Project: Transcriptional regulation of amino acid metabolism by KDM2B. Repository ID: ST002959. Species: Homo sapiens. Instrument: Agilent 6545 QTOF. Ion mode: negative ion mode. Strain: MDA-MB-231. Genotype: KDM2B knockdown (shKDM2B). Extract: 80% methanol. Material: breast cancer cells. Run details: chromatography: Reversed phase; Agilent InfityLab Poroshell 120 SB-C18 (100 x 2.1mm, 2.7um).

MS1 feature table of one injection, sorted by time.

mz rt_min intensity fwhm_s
411.0084 10.01 1.1e5 6
349.0133 10.01 9.5e4 231
451.0245 10.01 5.8e4 9
419.0165 10.01 4.4e4 65
379.0035 10.01 4.3e4 25
375.0300 10.02 1.3e5 6
724.1315 10.02 1.1e5 4
367.0033 10.02 1.0e5 133
434.0836 10.02 8.9e4 4
437.0080 10.02 5.2e4 10
352.0410 10.02 5.0e4 5
267.0102 10.02 4.9e4 21
245.1390 10.02 4.7e4 4
237.0767 10.03 1.7e5 5
223.0193 10.03 1.2e5 123
752.1633 10.03 8.2e4 3
483.0083 10.03 6.9e4 5
707.1049 10.03 6.2e4 4
729.0868 10.03 4.7e4 3
243.0060 10.03 4.6e4 75
447.0116 10.03 3.7e4 31
498.9799 10.04 7.6e4 4
387.0559 10.04 5.7e4 4
409.0141 10.04 4.1e4 59
245.0018 10.06 1.4e5 90
466.1659 10.07 5.2e4 4
345.0385 10.07 3.9e4 38
269.0420 10.08 5.7e4 9
866.9264 10.08 4.5e4 5
188.0388 10.10 3.6e4 4
331.0228 10.11 5.9e4 16
192.9284 10.12 6.9e4 3
297.0167 10.12 4.4e4 12
171.1019 10.13 3.3e5 8
203.1282 10.13 7.4e4 4
803.8416 10.13 6.0e4 4
297.0365 10.13 4.4e4 102
259.1187 10.14 6.3e4 6
333.0186 10.15 1.3e5 58
257.1398 10.15 8.3e4 4
376.1340 10.15 8.2e4 5
331.0022 10.15 5.7e4 6
538.0634 10.15 5.1e4 4
188.9970 10.15 4.5e4 14
379.0410 10.15 4.4e4 9
490.0879 10.16 3.6e5 5
476.0931 10.16 3.3e5 5
255.0263 10.16 1.9e5 49
508.0319 10.16 9.0e4 4
909.2290 10.16 7.6e4 4
522.1011 10.16 7.6e4 5
433.0319 10.17 3.5e4 45
390.2396 10.19 5.9e4 4
901.4378 10.19 5.0e4 4
387.0101 10.19 4.5e4 13
279.0075 10.20 2.2e5 45
448.1548 10.20 9.6e4 5
479.1675 10.20 5.3e4 5
461.1668 10.22 4.8e4 5
243.1235 10.23 1.8e5 5
257.1398 10.23 1.6e5 8
452.1500 10.23 5.0e4 5
319.0025 10.27 1.4e5 142
301.0117 10.27 1.1e5 135
299.1502 10.27 3.5e4 16
253.0102 10.28 8.1e4 129
245.1032 10.29 4.3e4 7
331.0023 10.30 6.1e4 7
215.0373 10.30 4.5e4 3
196.9840 10.30 3.6e4 91
250.0350 10.32 3.5e4 3
448.1549 10.32 9.8e4 5
268.9855 10.32 9.7e4 45
281.0456 10.32 3.8e4 6
267.0907 10.36 2.5e5 5
257.0059 10.39 3.7e4 16
173.0448 10.42 9.0e4 152
331.0223 10.42 5.6e4 11
452.0969 10.43 8.7e4 7
447.0116 10.43 3.5e4 6
192.9284 10.43 1.0e5 338
321.0177 10.45 1.1e5 105
259.1187 10.45 4.3e4 12
315.0280 10.45 8.3e4 156
311.0147 10.45 5.5e4 32
245.1033 10.46 1.9e5 4
199.0970 10.46 4.0e4 19
1028.9438 10.46 3.7e4 4
170.9863 10.47 6.7e4 134
201.1127 10.49 9.3e4 6
222.9993 10.50 8.8e4 4
157.0147 10.50 4.1e4 13
769.4231 10.51 2.0e5 4
787.4138 10.51 6.0e4 4
792.4272 10.51 3.8e4 5
189.0353 10.53 4.0e4 6
375.1658 10.54 1.8e5 5
331.0026 10.57 6.1e4 8
164.9264 10.60 8.2e4 7
189.9308 10.60 5.7e4 91
